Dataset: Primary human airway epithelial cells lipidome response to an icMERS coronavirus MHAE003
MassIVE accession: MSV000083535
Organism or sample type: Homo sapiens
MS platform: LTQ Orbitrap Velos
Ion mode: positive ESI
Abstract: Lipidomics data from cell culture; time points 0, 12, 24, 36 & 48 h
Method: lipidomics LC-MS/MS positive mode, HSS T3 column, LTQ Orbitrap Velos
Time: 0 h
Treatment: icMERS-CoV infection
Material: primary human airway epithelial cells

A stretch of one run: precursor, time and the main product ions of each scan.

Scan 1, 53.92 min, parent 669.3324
strong (>30%): 651.8386 652.6694 545.7885 544.7993 650.8996 571.8517 613.6347
medium (5-30%): 612.8564 552.9882 623.5578 606.7067 609.7427 624.6378 473.8727 482.8153 654.5806 539.2132 566.8021

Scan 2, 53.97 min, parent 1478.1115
strong (>30%): 758.8103 720.7977
medium (5-30%): 772.9334 734.8332 941.9913 903.9340 1419.4774 746.8723
weak (<5%): 759.6437 732.8451 843.9934

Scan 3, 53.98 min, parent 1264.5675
strong (>30%): 506.6150 574.8088 708.7782 1235.2927 1247.8367 706.0593 1245.9680 637.6189 690.6948 624.8536
medium (5-30%): 865.2937 1010.1348 905.6575 577.4148 691.6267 620.7630 528.7537 485.5459

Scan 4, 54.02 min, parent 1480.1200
strong (>30%): 759.8076 721.7711 758.8087 720.7720
medium (5-30%): 760.8003 773.8400 722.7583 735.7672 734.7996 772.8104 1420.4457 942.9465
weak (<5%): 904.9232 903.8231 774.8270 941.9094 1421.5416 733.7710

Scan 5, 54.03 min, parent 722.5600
strong (>30%): 184.1653
medium (5-30%): 597.7238 185.1718 598.7046
weak (<5%): 256.2980

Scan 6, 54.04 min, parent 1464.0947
strong (>30%): 732.7755 758.7850 706.7681 733.7754
medium (5-30%): 759.8122 707.7529 746.7979 772.8135 942.8778 705.8185 941.8772 720.7600 915.8701
weak (<5%): 747.8407 1406.4857 1405.4559 773.9297 760.7930

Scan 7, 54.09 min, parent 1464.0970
strong (>30%): 732.7690 758.7853 706.7883
medium (5-30%): 941.8920 705.8063 746.7817 759.8313 772.9007 942.9266 704.7902 915.8849 720.9457
weak (<5%): 1405.4724 733.5772 760.8433 889.9962 720.0065

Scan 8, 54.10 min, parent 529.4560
strong (>30%): 511.6774
medium (5-30%): 510.7003 473.4402 189.2023 520.5610 217.2332 483.6887 455.7096 240.2658 512.7469 389.4683 471.6591 501.7734 487.6609 466.7335 273.1195
weak (<5%): 493.6988 494.5669

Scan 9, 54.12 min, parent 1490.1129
strong (>30%): 758.7722 732.7752
medium (5-30%): 772.8898 746.8226 1431.4755 941.8853
weak (<5%): 915.9048 759.7202

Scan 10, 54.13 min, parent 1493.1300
strong (>30%): 184.0731
medium (5-30%): 185.0768 124.9998
weak (<5%): 186.0775 98.9842

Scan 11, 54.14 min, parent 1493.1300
strong (>30%): 759.8380 733.8312 760.8210 734.8258 758.8402 732.8406
medium (5-30%): 773.8745 761.8502 747.8939 774.8509 748.9302 1433.6007 772.8627 735.8169 746.8502 942.9381 916.9271 1434.5254

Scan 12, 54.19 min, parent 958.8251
strong (>30%): 942.0332 758.9263 941.0747 927.0624 852.1438
medium (5-30%): 565.4166 847.5116 257.1984 901.1532 531.7362 830.9556 759.8966 422.5197 857.9833 734.2291 676.2622 777.0710 692.4827
